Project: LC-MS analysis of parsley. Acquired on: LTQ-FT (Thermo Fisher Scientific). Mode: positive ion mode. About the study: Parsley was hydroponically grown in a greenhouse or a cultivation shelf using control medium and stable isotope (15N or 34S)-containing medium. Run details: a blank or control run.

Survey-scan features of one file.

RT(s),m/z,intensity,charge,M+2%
6035,790.5903,4.9e4,-,-
6035,552.8981,4.8e4,-,-
6035,658.5103,4.3e4,1,-
6035,328.2846,3.1e4,-,-
6035,643.5118,2.5e4,-,-
6035,657.5672,2.4e4,-,-
6035,358.3679,2.4e4,-,-
6037,552.8817,6.1e4,-,-
6037,502.6216,4.6e4,-,-
6037,282.2792,3.6e4,-,-
6037,789.8216,3.5e4,-,-
6037,394.9197,3.0e4,-,-
6037,686.5418,3.0e4,-,-
6037,425.2987,2.5e4,-,-
6037,818.6211,2.3e4,1,-
6039,614.3187,7.4e4,-,-
6039,344.3159,6.5e4,1,-
6039,921.4634,2.5e4,-,-
6039,520.7149,2.3e4,-,-
6039,460.7428,2.3e4,-,-
6041,964.8261,6.6e4,-,-
6041,552.8900,6.5e4,-,-
6041,691.1057,6.1e4,-,-
6041,519.2121,6.0e4,-,-
6041,962.2458,5.8e4,-,-
6041,967.4200,5.7e4,-,-
6041,677.0219,5.0e4,-,-
6041,502.6288,4.2e4,-,-
6041,675.7504,4.2e4,-,-
6041,1382.1688,3.4e4,-,-
6041,610.5678,3.3e4,-,-
6041,394.9246,3.1e4,-,-
6041,368.5975,2.8e4,-,-
6041,519.5869,2.7e4,-,-
6041,746.5635,2.7e4,1,-
6041,751.7722,2.4e4,-,-
6041,482.1016,2.2e4,-,-
6041,564.7195,2.2e4,-,-
6043,614.7403,5.6e4,-,-
6043,1120.6131,4.8e4,-,-
